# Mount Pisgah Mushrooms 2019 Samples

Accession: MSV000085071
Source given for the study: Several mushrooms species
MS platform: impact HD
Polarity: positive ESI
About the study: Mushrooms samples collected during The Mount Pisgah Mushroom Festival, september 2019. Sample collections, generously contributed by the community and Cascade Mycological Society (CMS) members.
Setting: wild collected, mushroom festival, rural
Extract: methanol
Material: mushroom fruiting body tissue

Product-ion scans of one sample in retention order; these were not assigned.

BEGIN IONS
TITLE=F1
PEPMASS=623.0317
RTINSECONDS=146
623.032 100
540.004 79
477.985 29
558.015 26
393.965 16
475.990 16
455.983 14
415.967 12
413.970 9
541.009 9
213.106 9
331.947 8
351.953 6
457.978 5
408.166 5
478.981 5
136.053 5
289.932 5
129.078 4
233.114 4
358.162 4
END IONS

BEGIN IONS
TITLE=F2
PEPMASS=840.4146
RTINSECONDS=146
401.196 100
840.413 40
298.129 39
698.338 39
169.077 25
402.199 20
440.209 18
240.120 17
233.098 12
699.339 11
369.170 10
311.160 9
537.267 9
141.079 9
679.343 8
608.301 7
466.225 7
162.055 7
395.186 6
680.337 5
412.210 5
299.129 5
530.239 5
441.214 5
270.132 5
END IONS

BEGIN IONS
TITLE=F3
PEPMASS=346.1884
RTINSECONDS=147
187.089 100
142.064 38
127.063 20
169.077 12
86.068 11
72.051 11
129.078 8
141.080 7
188.092 7
120.056 7
166.066 6
70.035 6
170.061 6
110.045 6
186.040 6
287.138 5
84.052 5
212.075 5
132.078 5
END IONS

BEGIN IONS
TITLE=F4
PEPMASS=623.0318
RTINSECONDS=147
623.032 100
540.004 79
477.985 29
558.014 26
475.990 17
393.964 16
455.983 13
413.973 10
415.966 10
541.005 8
331.945 8
351.951 6
457.979 6
END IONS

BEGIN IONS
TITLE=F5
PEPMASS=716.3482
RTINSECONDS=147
373.164 100
415.211 91
129.079 90
714.367 71
169.077 66
713.359 53
171.093 52
215.123 48
217.103 44
187.089 41
155.061 40
284.115 40
197.111 34
468.237 33
416.211 32
213.107 32
259.113 31
213.071 30
310.159 29
407.221 27
301.139 27
497.195 27
456.203 24
300.142 24
226.139 24
70.035 24
110.045 23
185.076 23
END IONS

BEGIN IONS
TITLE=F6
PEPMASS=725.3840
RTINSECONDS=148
415.213 100
583.308 65
197.112 37
169.077 35
169.114 32
725.374 31
416.215 30
302.123 26
240.120 25
660.346 24
329.138 23
326.160 23
311.161 17
584.308 16
219.082 14
365.211 13
201.070 13
359.148 12
129.078 11
187.089 11
266.137 11
215.087 10
70.034 10
241.123 10
722.336 10
723.367 9
494.253 9
229.104 9
END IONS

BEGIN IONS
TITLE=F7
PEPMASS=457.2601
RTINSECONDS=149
259.115 100
129.079 80
86.068 71
213.107 61
70.035 37
116.046 35
162.056 29
110.045 29
231.082 28
169.114 27
143.096 23
171.093 22
136.054 22
230.099 21
120.056 21
197.111 19
260.121 19
201.106 18
169.076 17
141.079 16
157.112 16
183.131 16
119.056 16
215.121 15
84.053 15
187.089 15
185.145 15
155.060 14
END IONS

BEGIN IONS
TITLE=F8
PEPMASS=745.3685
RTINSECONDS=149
745.368 100
129.079 11
629.802 11
630.306 8
620.799 7
519.238 7
84.052 7
658.318 6
244.078 6
623.332 5
743.394 5
627.309 4
175.089 4
559.260 4
742.399 4
621.298 4
343.153 4
622.025 4
658.817 4
679.833 4
283.127 3
500.245 3
693.835 3
623.833 3
226.103 3
659.323 3
517.217 3
680.342 3
END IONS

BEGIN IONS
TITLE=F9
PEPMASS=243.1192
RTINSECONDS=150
86.068 100
84.016 69
132.078 21
197.112 6
129.078 6
110.044 5
120.058 5
84.053 5
70.034 5
152.086 4
END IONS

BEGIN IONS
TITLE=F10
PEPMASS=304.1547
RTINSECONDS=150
159.071 100
72.051 64
86.068 58
132.079 49
129.078 46
120.056 45
188.053 40
144.058 39
110.046 38
132.058 35
84.052 30
203.121 26
142.042 26
130.042 24
157.113 23
143.097 22
170.042 22
116.046 19
112.063 18
136.052 16
115.062 15
143.052 15
160.058 14
185.086 13
146.038 12
262.141 12
84.015 11
70.035 11
END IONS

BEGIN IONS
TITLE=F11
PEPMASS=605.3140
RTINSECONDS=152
302.124 100
110.045 88
373.163 65
129.079 45
350.174 45
259.115 44
201.106 43
169.113 38
197.111 37
86.068 36
203.048 35
70.035 33
171.093 33
136.053 29
228.119 29
215.122 27
230.124 26
213.108 25
229.103 23
603.354 22
226.102 21
162.055 21
235.106 21
116.045 21
72.052 21
274.128 20
303.125 20
374.167 19
END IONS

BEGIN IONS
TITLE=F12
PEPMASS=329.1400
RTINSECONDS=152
136.053 100
119.025 17
120.056 15
91.026 12
169.114 11
70.035 8
86.068 8
137.056 7
129.079 5
END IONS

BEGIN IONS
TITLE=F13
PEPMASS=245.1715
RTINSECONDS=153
86.068 100
70.034 14
120.056 13
84.053 10
85.000 10
81.041 9
129.078 8
84.018 6
105.043 5
93.043 5
72.050 5
165.039 4
172.066 4
243.097 4
END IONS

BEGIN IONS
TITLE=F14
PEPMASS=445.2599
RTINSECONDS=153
86.068 100
171.129 83
129.079 58
183.131 52
199.127 46
120.056 43
70.035 41
148.038 39
72.051 36
116.046 35
136.052 31
211.128 31
201.107 29
141.079 29
110.046 27
247.114 26
157.112 25
228.120 25
171.093 25
173.109 25
187.090 23
169.079 23
199.163 23
229.139 20
229.105 19
162.055 18
143.096 18
197.111 18
END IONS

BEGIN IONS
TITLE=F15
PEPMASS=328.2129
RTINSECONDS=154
169.114 100
70.035 71
215.123 62
86.068 21
129.079 16
120.057 11
84.053 10
72.051 10
136.053 10
197.111 9
110.046 9
231.154 8
170.116 7
130.062 6
183.132 5
216.126 5
112.061 4
132.079 4
END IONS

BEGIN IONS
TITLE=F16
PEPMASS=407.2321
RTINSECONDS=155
323.186 100
230.123 76
120.056 64
164.087 52
129.079 41
86.068 40
169.113 38
197.111 31
212.112 27
324.190 25
136.053 23
70.035 21
110.045 20
196.116 19
116.046 19
210.095 18
353.198 16
371.209 16
84.052 13
277.178 12
194.099 11
165.091 11
233.148 11
159.092 10
231.126 10
215.122 10
173.109 9
201.107 8
END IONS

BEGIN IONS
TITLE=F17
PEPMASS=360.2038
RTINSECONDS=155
129.079 100
120.057 90
86.068 75
201.107 57
197.111 53
72.050 48
110.045 46
70.035 41
143.096 41
132.078 39
243.119 38
183.130 37
136.052 34
211.128 33
84.052 33
116.045 32
263.125 29
102.028 27
84.015 24
112.062 23
155.060 20
159.071 18
185.082 16
195.095 16
157.086 14
170.041 13
158.073 13
130.064 13
END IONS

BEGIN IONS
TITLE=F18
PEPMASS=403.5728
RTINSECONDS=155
129.079 100
323.187 100
86.069 95
305.191 82
120.057 68
136.052 45
230.124 43
116.046 40
110.045 38
164.087 37
70.035 36
130.063 34
269.198 33
84.052 33
305.693 31
171.093 31
187.091 30
173.108 29
102.028 28
143.096 26
185.148 25
371.212 25
201.107 24
197.110 23
159.093 23
212.109 22
215.124 21
146.095 21
END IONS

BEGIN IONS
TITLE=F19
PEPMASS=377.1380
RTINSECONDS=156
243.073 100
377.138 35
172.067 16
244.076 13
216.061 8
198.049 6
200.065 6
359.127 5
END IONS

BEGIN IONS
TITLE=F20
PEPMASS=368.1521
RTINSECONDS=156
110.046 100
223.139 67
120.056 56
251.136 27
173.109 22
178.115 20
136.053 16
336.151 12
166.067 11
86.068 10
308.161 10
313.147 10
290.151 9
357.147 9
224.143 8
138.043 8
129.079 7
286.128 6
111.049 5
249.109 5
304.143 5
121.060 5
199.054 4
274.093 4
182.026 4
136.016 4
END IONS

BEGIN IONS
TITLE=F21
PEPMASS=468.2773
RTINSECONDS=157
240.120 100
129.079 91
353.209 63
86.068 50
183.131 49
120.057 43
116.046 42
70.035 37
110.046 34
465.229 34
335.198 27
136.053 26
84.053 26
141.081 24
211.128 22
199.164 22
169.077 21
466.231 20
354.212 20
222.108 19
155.060 18
229.139 17
169.113 17
325.214 17
203.085 16
197.111 15
84.016 15
245.097 14
END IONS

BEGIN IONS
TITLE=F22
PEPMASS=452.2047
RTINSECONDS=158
320.161 100
276.133 72
145.039 57
136.050 42
130.026 35
177.014 26
120.056 21
321.165 21
99.028 20
199.054 18
129.079 14
116.046 14
110.046 13
452.208 13
86.068 12
277.135 11
70.035 11
153.045 10
181.042 9
258.122 7
169.113 7
171.094 6
84.016 6
127.026 6
183.130 6
195.026 6
187.089 6
177.998 6
END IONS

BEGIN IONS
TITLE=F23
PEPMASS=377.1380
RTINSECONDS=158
243.073 100
120.056 67
186.105 56
141.079 34
377.138 28
86.068 27
169.078 26
127.062 24
129.079 21
72.050 16
110.045 16
70.035 15
172.067 15
244.077 13
166.067 13
136.053 12
84.052 10
152.048 10
216.061 9
159.072 9
116.046 8
130.041 8
198.049 8
185.082 7
112.062 6
200.063 6
156.055 6
187.089 6
END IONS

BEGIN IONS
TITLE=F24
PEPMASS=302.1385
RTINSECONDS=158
159.071 100
132.057 35
170.040 22
130.042 14
144.059 10
160.074 9
142.042 9
116.046 8
114.030 7
129.079 7
70.035 6
120.057 5
84.052 5
285.112 5
110.046 5
125.048 4
END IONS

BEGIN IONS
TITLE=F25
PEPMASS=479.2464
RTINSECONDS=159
136.053 100
116.046 30
86.069 14
279.122 14
223.092 14
173.108 10
137.056 10
201.106 9
129.078 8
120.056 8
110.046 7
169.114 6
183.094 6
70.035 5
346.167 5
249.084 4
221.087 4
159.070 4
END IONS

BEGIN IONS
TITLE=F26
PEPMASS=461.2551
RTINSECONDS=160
86.068 100
120.057 79
201.106 59
136.053 55
162.056 50
129.079 50
116.046 41
171.129 38
215.123 37
70.035 31
199.164 30
110.045 28
173.108 28
144.044 27
173.073 27
261.129 25
159.070 24
197.110 23
143.096 23
199.128 21
72.050 21
229.104 21
185.146 19
185.075 18
233.133 17
155.060 17
169.113 17
171.095 17
END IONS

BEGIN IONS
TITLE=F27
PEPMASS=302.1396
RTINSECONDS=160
159.071 100
86.068 81
143.096 77
132.057 43
129.079 43
120.057 36
110.046 30
130.042 27
70.035 23
84.052 23
170.041 22
116.047 17
144.099 14
72.050 11
84.016 10
136.052 8
130.083 8
144.059 8
69.040 8
173.111 8
112.062 7
185.082 7
187.123 7
175.098 7
133.060 7
87.072 7
178.113 6
160.074 6
END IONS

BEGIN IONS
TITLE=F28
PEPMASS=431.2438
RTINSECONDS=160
86.068 100
159.069 37
116.046 36
143.095 35
243.120 34
129.078 34
141.080 34
225.108 31
201.106 28
187.089 27
70.035 25
132.079 24
197.111 24
120.056 24
171.094 21
272.161 19
229.104 19
110.045 19
131.094 19
173.108 18
187.056 17
102.028 16
303.087 15
157.113 14
215.124 12
136.052 11
132.057 11
162.056 11
END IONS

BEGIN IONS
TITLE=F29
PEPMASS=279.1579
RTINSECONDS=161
86.068 100
120.056 54
84.052 12
166.066 11
129.078 11
70.035 8
69.039 8
87.071 7
121.060 7
161.038 6
103.029 6
110.045 5
136.051 4
131.027 4
END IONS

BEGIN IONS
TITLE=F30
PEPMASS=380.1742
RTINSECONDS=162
187.089 100
120.056 56
142.064 35
129.079 28
86.068 23
127.063 19
166.066 19
110.046 16
246.118 13
70.035 13
136.053 13
72.050 10
169.078 9
170.062 7
143.096 7
84.051 7
116.044 7
112.060 7
188.089 7
183.131 7
156.056 6
88.012 6
141.078 6
159.070 5
201.106 5
130.082 5
152.048 4
213.076 4
END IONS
